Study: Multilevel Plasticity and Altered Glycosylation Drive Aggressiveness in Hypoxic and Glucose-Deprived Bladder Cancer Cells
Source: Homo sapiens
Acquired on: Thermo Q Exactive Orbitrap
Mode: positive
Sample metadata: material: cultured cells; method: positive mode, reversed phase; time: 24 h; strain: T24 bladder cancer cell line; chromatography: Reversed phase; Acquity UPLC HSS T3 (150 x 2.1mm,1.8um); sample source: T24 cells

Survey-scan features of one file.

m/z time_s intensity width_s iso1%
113.9972 102 1.6e5 8 -
109.0224 102 1.3e5 8 -
258.8862 102 1.0e5 69 -
171.1020 102 6.8e4 35 -
138.0912 102 5.9e4 22 -
110.0605 103 9.5e4 171 -
103.0168 103 8.6e4 172 -
204.0447 103 7.6e4 36 -
195.9247 103 7.5e4 35 -
274.9013 103 6.9e4 18 -
169.9899 103 5.7e4 26 -
136.0757 105 2.0e5 118 -
149.0599 105 1.8e5 8 -
113.9599 105 1.3e5 25 -
176.0319 105 1.0e5 180 -
161.0389 105 7.8e4 28 -
281.1651 105 7.0e4 92 -
242.0347 105 5.9e4 8 -
113.9710 106 1.2e5 22 -
158.0125 106 6.8e4 26 -
97.1018 106 5.4e4 12 -
195.1228 107 3.3e5 9 -
130.9775 107 1.3e5 214 -
146.9809 107 7.4e4 12 -
150.0914 107 6.8e4 43 -
143.0856 107 5.2e4 14 -
113.9963 109 1.7e5 35 -
83.0395 109 8.2e4 36 -
134.0967 109 6.3e4 12 -
110.5222 110 2.9e5 27 -
193.0653 110 2.2e5 207 -
248.9006 110 2.1e5 228 -
136.0389 110 1.2e5 9 -
113.9771 110 9.6e4 30 -
101.0796 110 7.0e4 27 -
128.1436 111 1.7e5 12 -
113.9582 111 1.0e5 70 -
223.9885 111 8.1e4 31 -
107.0708 111 8.0e4 94 -
239.9665 111 7.7e4 26 -
108.0009 111 6.6e4 13 -
90.0749 111 6.0e4 22 -
132.9763 111 5.8e4 17 -
113.9516 112 9.3e4 10 -
512.4756 112 7.5e4 23 -
347.8174 112 7.4e4 32 -
221.0170 112 6.5e4 6 -
183.1745 112 4.9e4 10 -
109.0227 114 1.9e5 13 -
172.9966 114 1.1e5 134 -
222.9609 114 7.3e4 26 -
218.9516 114 5.6e4 8 -
828.0870 115 2.0e5 8 -
239.1489 115 1.2e5 17 -
218.9843 115 1.1e5 119 -
135.1017 115 8.0e4 48 -
226.1802 115 7.3e4 9 -
84.0120 115 6.9e4 21 -
137.9986 115 6.6e4 9 -
136.0162 116 1.9e5 51 -
113.9597 116 1.5e5 17 -
208.9549 116 1.0e5 131 -
327.9182 116 8.6e4 19 -
182.9919 116 7.7e4 22 -
621.8193 118 1.4e5 5 -
242.0347 118 5.3e4 8 -
90.0090 119 3.0e5 22 -
135.9793 119 2.3e5 43 -
185.1176 119 1.2e5 28 -
172.0185 119 8.3e4 122 -
155.9871 120 1.5e5 10 -
129.1105 120 1.3e5 327 -
149.1326 120 1.3e5 115 -
206.1175 120 1.2e5 33 -
130.0435 120 9.5e4 44 -
199.1806 120 9.0e4 22 -
131.0858 120 8.4e4 119 -
300.2016 121 1.1e5 9 -
114.9612 121 1.0e5 243 -
109.0227 123 2.6e5 8 -
155.0026 123 1.0e5 76 -
261.1444 123 9.6e4 6 -
706.2240 123 8.6e4 10 -
149.0962 124 2.4e5 153 -
129.0202 124 6.8e4 25 -
160.9869 125 8.1e4 140 -
98.5155 125 8.1e4 34 -
133.9268 125 7.1e4 22 -
347.8174 125 6.3e4 23 -
244.9468 125 5.8e4 8 -
190.9793 125 5.4e4 19 -
225.1097 126 3.3e5 15 -
123.0807 126 3.0e5 49 -
113.9702 126 1.3e5 36 -
148.1121 126 1.2e5 14 -
146.0390 126 6.0e4 11 -
180.1021 128 2.9e5 5 -
121.1014 128 2.5e5 331 -
113.9972 128 1.5e5 14 -
344.2279 128 1.4e5 8 -
241.0836 128 8.9e4 9 -
87.0047 128 7.2e4 8 -
112.0762 128 5.8e4 11 -
154.9670 129 1.4e5 284 -
214.0400 129 1.3e5 79 -
136.0386 129 8.9e4 10 -
114.1241 129 5.8e4 41 -
217.0384 130 2.4e5 267 -
246.1701 130 1.7e5 8 -
109.0110 130 7.1e4 27 -
171.1019 130 6.4e4 14 -
127.0215 130 5.8e4 25 -
109.0653 131 1.9e5 216 -
136.0054 131 8.7e4 13 -
113.9516 131 7.0e4 13 -
150.1277 133 1.9e5 138 -
218.1387 133 1.7e5 19 -
138.0913 133 8.9e4 43 -
108.0448 133 8.1e4 177 -
164.1071 133 6.9e4 16 -
199.1805 133 6.2e4 29 -
260.9243 134 2.1e5 89 -
113.9599 134 1.5e5 33 -
239.0680 134 1.3e5 18 -
139.0753 134 1.1e5 168 -
93.0705 134 7.1e4 33 -
179.1431 134 5.1e4 19 -
299.9131 135 1.4e5 242 -
156.1384 135 8.8e4 68 -
201.1125 135 7.2e4 11 -
223.0938 137 2.4e5 18 -
105.0703 137 1.7e5 152 -
144.1748 137 9.8e4 15 -
179.0720 137 5.5e4 14 -
140.0019 138 2.6e5 223 -
90.0089 138 2.2e5 13 -
193.1588 138 6.7e4 37 -
141.9528 138 5.8e4 8 -
113.1077 138 5.4e4 20 -
258.0649 138 5.3e4 11 -
173.0805 139 1.7e5 8 -
137.0961 139 1.6e5 308 -
107.0734 139 1.1e5 18 -
215.1643 139 7.0e4 23 -
190.1590 139 5.6e4 9 -
125.9815 139 4.9e4 8 -
512.4756 140 6.8e4 11 -
219.1128 142 2.3e5 6 -
77.9994 142 1.3e5 258 -
171.0918 142 6.6e4 10 -
158.0125 142 6.0e4 17 -
164.1152 142 5.7e4 15 -
154.9849 142 5.5e4 9 -
172.1121 143 2.6e5 14 -
102.5360 143 2.6e5 27 -
117.0913 143 1.4e5 13 -
199.1516 143 1.1e5 6 -
277.0959 143 1.0e5 6 -
231.0994 143 9.9e4 6 -
162.1277 143 6.8e4 13 -
143.0453 143 6.7e4 24 -
130.0435 143 6.6e4 24 -
159.1168 143 6.2e4 17 -
136.0378 144 9.8e4 27 -
113.9764 144 8.7e4 15 -
165.0511 144 5.7e4 14 -
251.1253 145 2.2e5 8 -
139.1230 145 2.2e5 8 -
132.5366 145 1.2e5 221 -
229.1436 145 8.2e4 6 -
124.0761 145 7.4e4 38 -
190.9793 145 6.7e4 11 -
74.0689 145 6.3e4 16 -
127.9824 145 6.2e4 13 -
114.0592 145 5.7e4 25 -
182.9193 145 5.5e4 10 -
102.5359 147 2.5e5 8 -
136.0048 147 1.2e5 22 -
113.9511 147 1.2e5 19 -
190.1228 147 7.0e4 25 -
140.9513 148 2.2e5 308 -
105.0339 148 8.8e4 151 -
150.9511 148 8.3e4 96 -
127.0470 148 8.0e4 56 -
125.9488 148 7.0e4 25 -
109.9896 148 7.0e4 10 -
289.9269 148 6.5e4 34 -
90.0749 148 5.8e4 13 -
113.9705 149 8.0e4 34 -
140.1150 149 5.6e4 29 -
146.0389 149 5.4e4 13 -
169.0860 151 1.7e5 34 -
136.0169 151 1.6e5 8 -
149.0599 151 6.4e4 63 -
149.0719 151 6.0e4 8 -
170.1176 152 3.1e5 6 -
136.0632 152 2.1e5 34 -
113.9961 152 1.9e5 46 -
223.1541 152 1.9e5 6 -
237.1696 152 1.1e5 6 -
